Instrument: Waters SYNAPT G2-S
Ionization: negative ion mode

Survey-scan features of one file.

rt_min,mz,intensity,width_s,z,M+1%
3.04,259.118,1.2e3,17,-,-
3.04,491.119,6.1e2,25,-,-
3.12,363.145,2.8e3,17,-,-
3.12,481.133,2.8e3,42,-,-
3.12,221.081,2.1e3,29,-,-
3.12,331.139,1.6e3,20,-,-
3.12,147.045,1.4e3,17,-,-
3.12,119.050,1.3e3,32,-,-
3.12,309.133,1.3e3,41,-,-
3.12,477.140,6.0e2,29,-,-
3.18,441.174,3.1e3,34,-,-
3.18,333.137,2.8e3,37,-,-
3.18,194.054,2.3e3,32,-,-
3.18,425.143,1.9e3,22,-,-
3.18,123.082,1.6e3,24,-,-
3.18,256.120,1.6e3,29,-,-
3.18,461.108,1.5e3,12,-,-
3.18,320.117,1.4e3,66,-,-
3.18,269.139,1.4e3,45,-,-
3.18,325.038,1.2e3,17,-,-
3.18,205.050,8.9e2,37,-,-
3.18,415.125,8.4e2,37,-,-
3.26,346.132,3.2e3,12,-,-
3.26,389.143,3.0e3,17,-,-
3.26,239.092,2.8e3,22,-,-
3.26,393.120,2.5e3,20,-,-
3.26,449.107,2.2e3,32,-,-
3.26,555.243,1.3e3,29,-,-
3.26,289.166,1.2e3,29,-,-
3.26,515.211,8.2e2,57,-,-
3.26,199.134,7.8e2,34,-,-
3.26,247.060,6.9e2,24,-,-
3.26,333.191,6.8e2,42,-,-
3.26,430.179,6.1e2,78,-,-
3.32,263.092,2.4e3,24,-,-
3.32,497.199,2.0e3,41,-,-
3.32,391.142,1.8e3,57,-,-
3.32,251.092,1.3e3,42,-,-
3.32,399.147,1.3e3,24,-,-
3.32,419.098,1.1e3,57,-,-
3.32,332.117,7.9e2,73,-,-
3.32,175.040,7.4e2,37,-,-
3.32,493.135,7.0e2,37,-,-
3.32,246.039,5.0e2,20,-,-
3.40,397.150,3.0e3,20,-,-
3.40,483.117,2.3e3,12,-,-
3.40,223.061,2.0e3,24,-,-
3.40,391.177,1.2e3,24,-,-
3.40,541.263,1.2e3,20,-,-
3.40,381.190,1.1e3,37,-,-
3.40,291.088,9.4e2,29,-,-
3.46,447.187,3.0e3,41,-,-
3.46,261.077,2.3e3,20,-,-
3.46,453.136,1.6e3,20,-,-
3.46,313.165,1.4e3,25,-,-
3.46,313.038,1.2e3,41,-,-
3.46,435.132,5.9e2,41,-,-
3.51,267.123,3.1e3,15,-,-
3.51,229.144,2.4e3,15,-,-
3.51,393.190,2.0e3,29,-,-
3.51,366.064,1.9e3,24,-,-
3.51,387.108,6.8e2,24,-,-
3.51,497.163,4.9e2,41,-,-
3.59,405.122,2.1e3,40,-,-
3.59,287.052,2.1e3,32,-,-
3.59,229.108,1.6e3,45,-,-
3.59,669.259,1.4e3,17,-,-
3.59,293.106,1.0e3,17,-,-
3.59,217.050,9.5e2,32,-,-
3.59,131.036,8.5e2,66,-,-
3.59,279.124,6.2e2,89,-,-
3.59,396.174,3.8e2,61,-,-
3.65,407.097,1.8e3,37,-,-
3.65,325.128,8.3e2,29,-,-
3.65,348.149,6.5e2,37,-,-
3.73,309.044,2.7e3,25,-,-
3.73,419.155,1.0e3,17,-,-
3.79,271.156,3.1e3,25,-,-
3.79,393.081,2.9e3,17,-,-
3.79,411.165,2.3e3,24,-,-
3.79,181.087,1.9e3,20,-,-
3.79,389.085,1.7e3,29,-,-
3.79,191.071,1.2e3,37,-,-
3.79,242.943,4.0e2,17,-,-
3.79,547.102,3.9e2,32,-,-
3.87,248.990,3.1e3,25,-,-
3.87,222.974,3.0e3,12,-,-
3.87,495.111,2.6e3,20,-,-
3.87,297.098,2.2e3,37,-,-
3.87,441.176,2.2e3,15,-,-
3.87,253.106,1.4e3,20,-,-
3.87,407.136,1.0e3,54,-,-
3.87,467.119,6.8e2,37,-,-
3.87,188.009,2.9e2,20,-,-
3.93,229.144,3.0e3,12,-,-
3.93,429.139,2.9e3,24,-,-
3.93,427.122,2.7e3,25,-,-
3.93,311.149,2.6e3,25,-,-
3.93,547.145,1.9e3,25,-,-
3.93,197.119,1.8e3,33,-,-
